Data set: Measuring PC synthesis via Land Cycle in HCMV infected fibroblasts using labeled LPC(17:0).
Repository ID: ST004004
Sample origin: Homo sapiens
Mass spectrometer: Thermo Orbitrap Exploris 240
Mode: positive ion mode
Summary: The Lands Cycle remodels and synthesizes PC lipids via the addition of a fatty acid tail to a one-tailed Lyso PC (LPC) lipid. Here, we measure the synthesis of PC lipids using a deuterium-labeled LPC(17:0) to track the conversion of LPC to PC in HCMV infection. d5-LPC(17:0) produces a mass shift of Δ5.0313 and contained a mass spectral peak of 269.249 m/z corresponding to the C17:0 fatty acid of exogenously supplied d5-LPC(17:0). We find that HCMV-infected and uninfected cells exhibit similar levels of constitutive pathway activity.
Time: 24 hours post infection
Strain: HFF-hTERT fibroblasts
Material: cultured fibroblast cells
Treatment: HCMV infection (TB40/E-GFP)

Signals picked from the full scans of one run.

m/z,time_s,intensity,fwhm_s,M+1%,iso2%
506.4204,1307,7.7e4,4,-,-
988.9213,1307,7.7e4,7,-,-
470.2230,1307,7.7e4,7,-,-
490.3890,1307,7.5e4,69,-,-
690.4999,1307,7.5e4,9,-,-
748.5409,1307,7.5e4,10,-,-
920.8635,1307,7.0e4,6,-,-
752.3996,1307,6.9e4,5,-,-
556.4418,1307,6.9e4,10,-,-
660.5921,1307,6.7e4,5,-,-
288.2896,1307,6.5e4,10,-,-
942.8472,1307,6.5e4,11,-,-
428.2795,1307,6.5e4,6,-,-
432.2803,1307,6.3e4,5,-,-
452.3219,1307,6.3e4,12,-,-
596.3581,1307,6.2e4,7,-,-
794.4467,1307,6.2e4,21,-,-
930.8467,1307,6.1e4,8,-,-
676.5562,1307,6.1e4,63,-,-
565.4345,1307,6.1e4,43,-,-
970.8781,1307,6.0e4,11,-,-
390.2276,1307,6.0e4,6,-,-
968.8626,1307,5.9e4,27,-,-
954.8483,1307,5.8e4,3,-,-
634.4522,1307,5.7e4,31,-,-
512.4156,1307,5.7e4,4,-,-
979.8507,1307,5.7e4,11,-,-
696.6130,1307,5.6e4,38,-,-
449.1547,1307,5.4e4,21,-,-
906.2578,1308,8.9e4,16,68,-
879.7409,1308,8.9e4,6,-,-
457.1988,1308,7.6e4,17,-,-
476.3066,1308,6.2e4,6,-,-
295.9565,1309,1.5e5,16,-,-
832.5046,1309,4.7e4,4,-,-
564.3589,1310,1.5e5,5,25,-
520.3329,1310,1.2e5,4,-,-
446.2901,1310,8.1e4,11,-,-
565.3531,1310,7.9e4,4,57,-
543.3403,1310,7.5e4,3,-,-
